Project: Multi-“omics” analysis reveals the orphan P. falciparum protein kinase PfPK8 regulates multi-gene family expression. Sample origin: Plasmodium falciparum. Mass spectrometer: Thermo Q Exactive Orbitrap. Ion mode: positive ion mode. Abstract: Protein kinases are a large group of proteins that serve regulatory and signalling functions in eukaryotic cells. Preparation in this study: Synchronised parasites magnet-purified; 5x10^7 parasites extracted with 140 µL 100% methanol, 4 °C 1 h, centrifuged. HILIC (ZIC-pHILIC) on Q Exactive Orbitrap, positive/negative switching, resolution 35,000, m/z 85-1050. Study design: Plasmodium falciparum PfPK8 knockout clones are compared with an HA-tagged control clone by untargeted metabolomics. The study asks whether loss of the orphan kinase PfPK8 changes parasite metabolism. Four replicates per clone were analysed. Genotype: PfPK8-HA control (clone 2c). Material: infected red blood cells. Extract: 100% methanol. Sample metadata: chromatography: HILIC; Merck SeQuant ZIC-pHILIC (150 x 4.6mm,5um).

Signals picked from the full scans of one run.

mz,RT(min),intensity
776.247,3.81,1.3e6
746.147,3.81,1.2e6
663.453,3.81,1.2e6
626.176,3.81,1.1e6
340.293,3.81,7.6e5
716.229,3.81,6.5e5
998.293,3.81,6.1e5
599.544,3.81,5.8e5
348.289,3.81,4.5e5
906.602,3.81,4.4e5
790.249,3.81,3.9e5
237.080,3.81,3.6e5
835.531,3.81,3.3e5
631.511,3.81,1.7e5
615.568,3.83,6.2e5
670.186,3.83,4.8e5
429.373,3.83,4.0e5
679.561,3.83,1.7e5
820.166,3.84,1.2e6
924.278,3.84,9.5e5
622.541,3.84,8.1e5
682.538,3.84,7.0e5
852.255,3.84,6.7e5
673.130,3.84,6.3e5
299.062,3.84,5.2e5
619.527,3.84,4.7e5
600.552,3.84,4.6e5
648.556,3.84,4.4e5
620.527,3.84,4.2e5
900.796,3.84,4.0e5
866.581,3.84,3.9e5
897.771,3.84,3.8e5
583.512,3.84,2.3e5
664.586,3.86,1.3e6
698.497,3.86,1.3e6
521.117,3.86,1.3e6
281.052,3.86,1.2e6
680.471,3.86,1.0e6
872.768,3.86,8.9e5
874.783,3.86,8.4e5
923.289,3.86,8.2e5
672.129,3.86,7.8e5
855.577,3.86,7.1e5
445.120,3.86,6.4e5
664.455,3.86,6.0e5
595.135,3.86,4.8e5
996.305,3.86,4.7e5
646.540,3.86,4.6e5
1207.072,3.86,4.5e5
314.277,3.86,2.6e5
87.734,3.86,2.6e5
87.400,3.87,1.1e6
568.191,3.87,1.1e6
648.628,3.87,1.0e6
1132.293,3.87,1.0e6
494.173,3.87,8.8e5
630.509,3.87,8.7e5
1204.317,3.87,8.5e5
898.781,3.87,8.1e5
606.507,3.87,8.0e5
1207.310,3.87,6.9e5
337.274,3.87,6.7e5
87.511,3.87,6.3e5
870.752,3.87,6.2e5
884.610,3.87,6.1e5
553.160,3.87,5.8e5
598.110,3.87,5.6e5
372.102,3.87,5.5e5
430.089,3.87,5.4e5
674.126,3.87,4.7e5
495.308,3.87,2.8e5
894.752,3.87,2.5e5
89.842,3.89,1.1e6
552.159,3.89,8.8e5
922.286,3.89,7.7e5
513.318,3.89,7.0e5
896.768,3.89,6.2e5
374.290,3.89,3.2e5
224.065,3.89,2.3e5
924.800,3.89,2.2e5
1054.296,3.90,1.2e6
642.210,3.90,7.2e5
87.287,3.90,5.2e5
356.070,3.90,5.1e5
248.059,3.90,3.2e5
922.781,3.90,3.0e5
100.075,3.92,8.8e5
502.316,3.92,6.2e5
89.953,3.92,5.6e5
463.131,3.93,5.3e5
495.173,3.93,3.7e5
429.088,3.95,9.6e5
448.100,3.95,8.5e5
243.170,3.95,7.5e5
1128.312,3.95,7.2e5
86.727,3.95,6.9e5
360.274,3.95,3.6e5
523.117,3.95,3.3e5
90.177,3.95,2.5e5
804.551,3.97,1.1e6
